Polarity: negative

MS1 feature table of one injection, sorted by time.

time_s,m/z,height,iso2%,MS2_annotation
116,259.154,3.1e6,-,
116,271.081,2.9e6,-,
116,237.075,1.9e6,-,
116,123.080,1.8e6,-,
117,215.091,1.8e8,-,C10H15O5-
117,199.096,4.7e7,-,C10H15O4-
117,273.133,2.7e7,-,
117,227.091,2.2e7,-,
117,201.075,1.8e7,-,C9H13O5-
117,259.118,1.8e7,-,
117,213.112,1.6e7,-,
117,239.091,1.6e7,-,
117,287.112,1.5e7,-,
117,145.085,1.5e7,-,
117,197.080,1.4e7,-,
117,225.112,1.4e7,-,
117,155.106,1.2e7,-,
117,255.086,1.1e7,-,
117,285.206,1.1e7,-,
117,243.086,1.1e7,-,
117,187.096,9.6e6,-,
117,183.101,9.1e6,-,
117,211.096,9.0e6,-,
117,153.091,8.4e6,-,
117,167.070,8.2e6,-,
117,225.075,8.0e6,-,
117,407.278,7.6e6,-,
117,211.060,6.6e6,-,
117,187.132,5.3e6,-,
117,276.090,5.0e6,-,
117,331.139,5.0e6,-,
117,142.098,4.9e6,-,
117,299.221,4.9e6,-,
117,315.216,4.8e6,-,
117,181.086,4.8e6,-,
117,87.007,3.9e6,-,
117,127.038,3.9e6,-,
117,113.059,3.8e6,-,
117,275.149,3.5e6,-,
117,149.059,3.5e6,-,
117,329.123,3.4e6,-,
117,189.112,3.1e6,-,
117,125.096,3.0e6,-,
117,297.097,2.8e6,-,
117,137.096,2.7e6,-,
117,361.185,2.6e6,-,
117,216.123,2.4e6,-,
117,223.096,2.3e6,-,
117,261.133,2.1e6,-,
117,209.081,2.0e6,-,
117,143.033,1.9e6,-,
119,171.101,9.7e7,1,
119,245.102,3.7e7,-,C11H17O6-
119,289.128,2.6e7,-,
119,213.075,2.2e7,-,
119,115.075,2.0e7,-,
119,185.080,1.8e7,-,
119,254.697,1.3e7,-,
119,172.096,1.1e7,-,
119,303.144,9.8e6,-,
119,217.107,9.3e6,-,
119,169.085,9.1e6,-,
119,157.085,8.6e6,-,
119,229.071,7.8e6,-,
119,183.065,6.7e6,-,
119,259.081,6.7e6,-,
119,301.201,6.4e6,-,
119,500.205,6.1e6,-,
119,275.112,6.0e6,-,
119,257.175,5.6e6,-,
119,139.075,5.0e6,-,
119,203.091,4.7e6,-,
119,184.096,4.6e6,-,
119,231.122,4.5e6,-,
119,141.091,4.2e6,-,
119,125.059,3.8e6,-,
119,303.107,3.7e6,-,
119,261.097,3.4e6,-,
119,305.123,3.3e6,-,
119,319.138,3.0e6,-,
119,291.144,3.0e6,-,
119,292.085,3.0e6,-,
119,206.081,2.4e6,-,
119,296.615,2.4e6,-,
119,255.031,2.3e6,-,
119,235.117,2.2e6,-,
119,219.122,2.1e6,-,
119,344.034,2.0e6,-,
119,502.222,2.0e6,-,
119,153.054,1.8e6,-,
121,127.075,1.5e7,-,
121,171.065,6.9e6,-,
121,199.060,4.9e6,-,
121,131.070,2.4e6,-,
122,273.170,2.5e6,-,
122,106.040,1.9e6,-,
124,159.065,6.8e6,-,
124,462.189,4.8e6,-,
126,245.065,2.3e6,-,
128,112.984,6.0e6,-,
